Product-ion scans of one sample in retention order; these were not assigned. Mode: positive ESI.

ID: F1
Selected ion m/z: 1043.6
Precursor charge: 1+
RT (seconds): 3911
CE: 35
|| mz || Relative intensity ||
|| 456.5 || 223 ||
|| 503.2 || 225 ||
|| 598.4 || 257 ||
|| 638.8 || 180 ||
|| 672.5 || 406 ||
|| 864.6 || 246 ||
|| 882.1 || 276 ||
|| 898.4 || 1000 ||
|| 962.3 || 420 ||
|| 990.8 || 191 ||
|| 1012.4 || 633 ||
|| 1025.7 || 363 ||
END

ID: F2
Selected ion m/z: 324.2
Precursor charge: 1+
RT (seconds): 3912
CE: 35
|| mz || Relative intensity ||
|| 212.1 || 33 ||
|| 268.1 || 1000 ||
END

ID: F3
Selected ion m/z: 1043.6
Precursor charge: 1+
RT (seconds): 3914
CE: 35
|| mz || Relative intensity ||
|| 353.6 || 1000 ||
|| 589.2 || 64 ||
|| 682.7 || 188 ||
|| 700.7 || 244 ||
|| 718.7 || 137 ||
|| 851.9 || 64 ||
|| 898.5 || 187 ||
|| 984.4 || 251 ||
|| 1026.6 || 121 ||
|| 1043.6 || 166 ||
END

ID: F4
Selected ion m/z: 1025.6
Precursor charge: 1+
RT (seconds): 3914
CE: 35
|| mz || Relative intensity ||
|| 358.4 || 238 ||
|| 375.3 || 271 ||
|| 420.4 || 514 ||
|| 459.3 || 435 ||
|| 536.2 || 574 ||
|| 572.4 || 563 ||
|| 584.8 || 455 ||
|| 614.5 || 322 ||
|| 646.5 || 534 ||
|| 654.7 || 206 ||
|| 683.3 || 189 ||
|| 686.6 || 1000 ||
|| 699.3 || 711 ||
|| 700.4 || 369 ||
|| 790.8 || 935 ||
|| 828.8 || 304 ||
|| 862.1 || 571 ||
|| 868.6 || 222 ||
|| 880.7 || 1000 ||
|| 982.9 || 353 ||
|| 990.7 || 565 ||
|| 994.5 || 255 ||
END

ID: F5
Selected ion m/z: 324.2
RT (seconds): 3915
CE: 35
|| mz || Relative intensity ||
|| 212.0 || 30 ||
|| 268.1 || 1000 ||
END

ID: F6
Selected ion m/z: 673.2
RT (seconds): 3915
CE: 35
|| mz || Relative intensity ||
|| 223.2 || 428 ||
|| 229.3 || 140 ||
|| 238.2 || 219 ||
|| 251.1 || 226 ||
|| 253.4 || 163 ||
|| 265.8 || 244 ||
|| 295.2 || 399 ||
|| 309.3 || 147 ||
|| 328.2 || 140 ||
|| 331.0 || 482 ||
|| 382.3 || 195 ||
|| 457.1 || 202 ||
|| 523.5 || 131 ||
|| 539.1 || 419 ||
|| 551.5 || 622 ||
|| 553.3 || 179 ||
|| 568.4 || 237 ||
|| 586.9 || 218 ||
|| 593.4 || 163 ||
|| 611.2 || 513 ||
|| 617.8 || 392 ||
|| 626.8 || 305 ||
|| 629.4 || 155 ||
|| 634.1 || 265 ||
|| 637.8 || 502 ||
|| 641.6 || 259 ||
|| 654.3 || 916 ||
|| 655.3 || 1000 ||
END

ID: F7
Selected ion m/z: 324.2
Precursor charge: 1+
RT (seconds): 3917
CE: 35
|| mz || Relative intensity ||
|| 212.0 || 40 ||
|| 268.1 || 1000 ||
END

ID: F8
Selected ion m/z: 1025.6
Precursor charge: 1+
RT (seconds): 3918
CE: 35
|| mz || Relative intensity ||
|| 483.0 || 257 ||
|| 634.0 || 387 ||
|| 644.8 || 305 ||
|| 659.5 || 495 ||
|| 686.3 || 565 ||
|| 714.9 || 245 ||
|| 802.5 || 1000 ||
|| 862.9 || 200 ||
|| 880.5 || 411 ||
|| 903.8 || 280 ||
|| 906.1 || 355 ||
|| 1008.5 || 115 ||
END

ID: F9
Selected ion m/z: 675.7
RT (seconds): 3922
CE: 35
|| mz || Relative intensity ||
|| 307.2 || 147 ||
|| 375.2 || 200 ||
|| 391.1 || 424 ||
|| 393.0 || 112 ||
|| 429.4 || 300 ||
|| 434.0 || 233 ||
|| 472.2 || 166 ||
|| 483.2 || 112 ||
|| 495.2 || 235 ||
|| 499.0 || 139 ||
|| 513.4 || 133 ||
|| 515.5 || 300 ||
|| 527.0 || 359 ||
|| 535.6 || 122 ||
|| 557.5 || 113 ||
|| 559.3 || 112 ||
|| 573.5 || 154 ||
|| 585.2 || 220 ||
|| 606.5 || 240 ||
|| 615.3 || 254 ||
|| 629.4 || 126 ||
|| 631.1 || 180 ||
|| 641.1 || 166 ||
|| 643.2 || 119 ||
|| 644.4 || 173 ||
|| 657.6 || 1000 ||
|| 661.6 || 149 ||
|| 667.1 || 361 ||
END

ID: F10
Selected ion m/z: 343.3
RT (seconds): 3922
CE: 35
|| mz || Relative intensity ||
|| 307.2 || 31 ||
|| 325.2 || 1000 ||
END

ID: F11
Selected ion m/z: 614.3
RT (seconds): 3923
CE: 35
|| mz || Relative intensity ||
|| 214.9 || 334 ||
|| 254.2 || 199 ||
|| 265.3 || 497 ||
|| 297.2 || 414 ||
|| 307.2 || 184 ||
|| 308.3 || 401 ||
|| 316.1 || 199 ||
|| 328.5 || 208 ||
|| 333.3 || 560 ||
|| 349.3 || 297 ||
|| 362.4 || 198 ||
|| 370.9 || 174 ||
|| 393.2 || 240 ||
|| 415.1 || 719 ||
|| 434.2 || 536 ||
|| 435.0 || 207 ||
|| 452.4 || 865 ||
|| 456.4 || 343 ||
|| 481.0 || 189 ||
|| 524.6 || 405 ||
|| 532.6 || 653 ||
|| 540.0 || 183 ||
|| 559.4 || 227 ||
|| 568.7 || 811 ||
|| 579.2 || 453 ||
|| 596.3 || 1000 ||
|| 597.1 || 875 ||
|| 608.1 || 362 ||
END

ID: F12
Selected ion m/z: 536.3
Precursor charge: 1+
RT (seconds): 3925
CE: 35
|| mz || Relative intensity ||
|| 267.1 || 22 ||
|| 326.4 || 24 ||
|| 354.3 || 87 ||
|| 372.2 || 1000 ||
|| 390.4 || 27 ||
|| 518.3 || 29 ||
END

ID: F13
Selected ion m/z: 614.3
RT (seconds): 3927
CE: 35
|| mz || Relative intensity ||
|| 194.9 || 196 ||
|| 260.1 || 270 ||
|| 345.9 || 219 ||
|| 397.4 || 233 ||
|| 399.7 || 257 ||
|| 416.3 || 273 ||
|| 420.3 || 219 ||
|| 434.1 || 203 ||
|| 451.5 || 385 ||
|| 455.1 || 319 ||
|| 456.3 || 216 ||
|| 483.5 || 256 ||
|| 486.0 || 403 ||
|| 523.4 || 524 ||
|| 533.3 || 280 ||
|| 541.3 || 874 ||
|| 562.3 || 208 ||
|| 567.8 || 292 ||
|| 568.4 || 218 ||
|| 569.6 || 217 ||
|| 575.1 || 292 ||
|| 577.9 || 234 ||
|| 595.6 || 1000 ||
|| 596.5 || 746 ||
|| 597.3 || 396 ||
|| 605.7 || 222 ||
|| 611.9 || 243 ||
|| 614.1 || 270 ||
END

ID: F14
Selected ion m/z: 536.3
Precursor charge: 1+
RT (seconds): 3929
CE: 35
|| mz || Relative intensity ||
|| 326.3 || 23 ||
|| 354.3 || 88 ||
|| 372.2 || 1000 ||
|| 390.2 || 39 ||
|| 518.3 || 21 ||
END

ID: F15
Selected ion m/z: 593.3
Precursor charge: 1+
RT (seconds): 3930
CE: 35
|| mz || Relative intensity ||
|| 175.1 || 63 ||
|| 185.1 || 122 ||
|| 201.1 || 112 ||
|| 211.2 || 69 ||
|| 255.1 || 88 ||
|| 309.4 || 234 ||
|| 313.1 || 118 ||
|| 315.2 || 109 ||
|| 323.5 || 109 ||
|| 367.2 || 134 ||
|| 375.2 || 81 ||
|| 377.3 || 116 ||
|| 395.1 || 168 ||
|| 413.3 || 128 ||
|| 431.3 || 123 ||
|| 435.3 || 68 ||
|| 443.0 || 67 ||
|| 445.2 || 72 ||
|| 448.8 || 82 ||
|| 461.5 || 70 ||
|| 485.1 || 69 ||
|| 514.6 || 94 ||
|| 549.4 || 227 ||
|| 557.3 || 174 ||
|| 574.7 || 144 ||
|| 575.5 || 1000 ||
|| 576.4 || 256 ||
|| 585.2 || 102 ||
END

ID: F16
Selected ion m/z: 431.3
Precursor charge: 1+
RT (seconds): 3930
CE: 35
|| mz || Relative intensity ||
|| 159.2 || 112 ||
|| 173.2 || 83 ||
|| 189.1 || 213 ||
|| 209.2 || 79 ||
|| 215.1 || 62 ||
|| 227.1 || 53 ||
|| 249.0 || 61 ||
|| 253.1 || 73 ||
|| 256.5 || 56 ||
|| 257.3 || 151 ||
|| 265.3 || 59 ||
|| 267.0 || 106 ||
|| 283.2 || 63 ||
|| 285.3 || 344 ||
|| 313.2 || 112 ||
|| 327.2 || 61 ||
|| 339.1 || 73 ||
|| 349.4 || 55 ||
|| 351.4 || 71 ||
|| 357.1 || 64 ||
|| 367.2 || 62 ||
|| 369.3 || 104 ||
|| 377.3 || 66 ||
|| 385.4 || 92 ||
|| 395.2 || 623 ||
|| 403.3 || 65 ||
|| 413.2 || 1000 ||
|| 422.5 || 86 ||
END

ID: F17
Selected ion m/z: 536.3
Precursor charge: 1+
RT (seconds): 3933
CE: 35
|| mz || Relative intensity ||
|| 326.3 || 21 ||
|| 354.2 || 85 ||
|| 372.2 || 1000 ||
|| 390.3 || 32 ||
|| 518.1 || 24 ||
END

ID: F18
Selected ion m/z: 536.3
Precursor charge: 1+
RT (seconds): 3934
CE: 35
|| mz || Relative intensity ||
|| 267.1 || 23 ||
|| 354.2 || 59 ||
|| 355.3 || 92 ||
|| 372.2 || 856 ||
|| 373.3 || 1000 ||
|| 390.2 || 25 ||
|| 391.3 || 28 ||
|| 493.2 || 25 ||
|| 519.2 || 48 ||
END

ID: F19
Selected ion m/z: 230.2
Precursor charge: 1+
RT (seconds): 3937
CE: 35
|| mz || Relative intensity ||
|| 182.0 || 26 ||
|| 194.1 || 79 ||
|| 202.1 || 28 ||
|| 212.1 || 1000 ||
END

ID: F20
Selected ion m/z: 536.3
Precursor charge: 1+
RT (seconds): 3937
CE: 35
|| mz || Relative intensity ||
|| 268.2 || 21 ||
|| 327.3 || 25 ||
|| 354.2 || 47 ||
|| 355.2 || 114 ||
|| 372.2 || 507 ||
|| 373.2 || 1000 ||
|| 390.2 || 24 ||
|| 391.3 || 25 ||
|| 491.3 || 21 ||
|| 519.2 || 67 ||
END

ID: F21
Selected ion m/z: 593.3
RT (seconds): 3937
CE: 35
|| mz || Relative intensity ||
|| 197.2 || 30 ||
|| 257.3 || 72 ||
|| 289.1 || 50 ||
|| 309.4 || 61 ||
|| 310.6 || 61 ||
|| 325.0 || 78 ||
|| 339.0 || 30 ||
|| 367.3 || 29 ||
|| 368.3 || 78 ||
|| 389.4 || 44 ||
|| 395.2 || 85 ||
|| 413.1 || 91 ||
|| 419.4 || 33 ||
|| 431.3 || 151 ||
|| 447.2 || 42 ||
|| 448.9 || 38 ||
|| 458.6 || 37 ||
|| 477.3 || 66 ||
|| 507.6 || 42 ||
|| 513.0 || 33 ||
|| 531.3 || 47 ||
|| 539.2 || 62 ||
|| 544.0 || 39 ||
|| 549.3 || 234 ||
|| 560.7 || 34 ||
|| 563.3 || 38 ||
|| 568.4 || 35 ||
|| 575.4 || 1000 ||
END

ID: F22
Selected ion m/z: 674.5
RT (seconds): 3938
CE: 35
|| mz || Relative intensity ||
|| 207.1 || 147 ||
|| 225.2 || 124 ||
|| 227.1 || 111 ||
|| 283.2 || 168 ||
|| 344.4 || 370 ||
|| 352.1 || 139 ||
|| 391.3 || 299 ||
|| 409.3 || 345 ||
|| 431.4 || 264 ||
|| 434.5 || 505 ||
|| 449.5 || 229 ||
|| 482.0 || 599 ||
|| 499.3 || 112 ||
|| 521.9 || 772 ||
|| 535.5 || 252 ||
|| 575.4 || 320 ||
|| 584.2 || 576 ||
|| 597.0 || 204 ||
|| 600.5 || 591 ||
|| 621.8 || 135 ||
|| 623.0 || 194 ||
|| 628.1 || 100 ||
|| 630.6 || 287 ||
|| 638.4 || 124 ||
|| 649.9 || 239 ||
|| 656.4 || 1000 ||
|| 657.4 || 305 ||
END

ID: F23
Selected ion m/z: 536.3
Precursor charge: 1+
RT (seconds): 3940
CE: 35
|| mz || Relative intensity ||
|| 354.3 || 54 ||
|| 355.2 || 97 ||
|| 372.2 || 615 ||
|| 373.3 || 1000 ||
|| 390.3 || 21 ||
|| 391.3 || 27 ||
|| 519.0 || 43 ||
END

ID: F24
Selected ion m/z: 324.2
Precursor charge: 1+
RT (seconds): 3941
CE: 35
|| mz || Relative intensity ||
|| 212.0 || 32 ||
|| 268.1 || 1000 ||
|| 306.1 || 21 ||
END

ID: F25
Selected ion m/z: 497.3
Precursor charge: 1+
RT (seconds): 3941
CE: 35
|| mz || Relative intensity ||
|| 205.1 || 29 ||
|| 217.0 || 46 ||
|| 229.2 || 69 ||
|| 247.4 || 21 ||
|| 249.1 || 20 ||
|| 281.1 || 24 ||
|| 286.9 || 20 ||
|| 313.3 || 29 ||
|| 316.9 || 29 ||
|| 332.6 || 27 ||
|| 350.3 || 95 ||
|| 375.4 || 36 ||
|| 376.1 || 22 ||
|| 409.3 || 32 ||
|| 434.3 || 21 ||
|| 451.6 || 60 ||
|| 479.2 || 1000 ||
|| 480.0 || 24 ||
END

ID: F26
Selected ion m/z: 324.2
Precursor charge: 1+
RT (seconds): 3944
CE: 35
|| mz || Relative intensity ||
|| 212.1 || 35 ||
|| 268.1 || 1000 ||
END

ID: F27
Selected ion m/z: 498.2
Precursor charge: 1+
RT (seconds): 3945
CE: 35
|| mz || Relative intensity ||
|| 158.9 || 58 ||
|| 177.0 || 106 ||
|| 178.9 || 79 ||
|| 230.2 || 105 ||
|| 238.0 || 63 ||
|| 270.3 || 117 ||
|| 283.3 || 138 ||
|| 317.2 || 79 ||
|| 333.1 || 113 ||
|| 363.0 || 84 ||
|| 367.4 || 135 ||
|| 368.3 || 72 ||
|| 409.4 || 85 ||
|| 418.4 || 54 ||
|| 428.3 || 271 ||
|| 435.4 || 86 ||
|| 438.2 || 204 ||
|| 439.3 || 151 ||
|| 445.0 || 108 ||
|| 448.2 || 180 ||
|| 450.6 || 97 ||
|| 451.8 || 62 ||
|| 454.6 || 88 ||
|| 459.9 || 56 ||
|| 465.3 || 115 ||
|| 479.3 || 249 ||
|| 480.3 || 1000 ||
|| 481.3 || 74 ||
END

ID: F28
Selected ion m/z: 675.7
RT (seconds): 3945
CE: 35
|| mz || Relative intensity ||
|| 199.1 || 700 ||
|| 247.1 || 282 ||
|| 275.0 || 601 ||
|| 283.1 || 538 ||
|| 298.9 || 447 ||
|| 309.9 || 491 ||
|| 327.1 || 256 ||
|| 348.3 || 938 ||
|| 379.0 || 426 ||
|| 433.4 || 285 ||
|| 439.3 || 890 ||
|| 475.9 || 317 ||
|| 490.4 || 335 ||
|| 496.2 || 729 ||
|| 499.1 || 444 ||
|| 507.3 || 476 ||
|| 513.2 || 553 ||
|| 529.0 || 542 ||
|| 543.0 || 610 ||
|| 565.1 || 604 ||
|| 615.1 || 302 ||
|| 616.2 || 1000 ||
|| 617.5 || 427 ||
|| 622.5 || 704 ||
|| 630.2 || 451 ||
|| 657.1 || 720 ||
|| 657.9 || 774 ||
|| 658.8 || 332 ||
END

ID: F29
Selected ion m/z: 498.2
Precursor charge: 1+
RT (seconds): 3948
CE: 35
|| mz || Relative intensity ||
|| 216.9 || 163 ||
|| 247.9 || 47 ||
|| 262.3 || 64 ||
|| 268.8 || 52 ||
|| 313.6 || 76 ||
|| 321.0 || 209 ||
|| 339.4 || 47 ||
|| 365.3 || 75 ||
|| 369.3 || 37 ||
|| 418.4 || 52 ||
|| 419.3 || 38 ||
|| 426.5 || 69 ||
|| 430.9 || 41 ||
|| 435.2 || 54 ||
|| 437.4 || 68 ||
|| 443.5 || 64 ||
|| 452.5 || 192 ||
|| 455.4 || 45 ||
|| 459.0 || 132 ||
|| 461.4 || 41 ||
|| 462.4 || 48 ||
|| 466.0 || 36 ||
|| 471.0 || 91 ||
|| 479.3 || 544 ||
|| 480.2 || 1000 ||
|| 481.1 || 209 ||
|| 484.7 || 220 ||
|| 489.3 || 62 ||
END

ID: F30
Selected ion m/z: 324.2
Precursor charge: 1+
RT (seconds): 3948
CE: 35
|| mz || Relative intensity ||
|| 212.1 || 33 ||
|| 268.1 || 1000 ||
END

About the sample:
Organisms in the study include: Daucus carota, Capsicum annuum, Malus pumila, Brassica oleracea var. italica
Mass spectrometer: LTQ-FT (Thermo Fisher Scientific)
This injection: tissue: fruit; isolate: KDRI2022_SE62_KP009; organism: Capsicum annuum
Title: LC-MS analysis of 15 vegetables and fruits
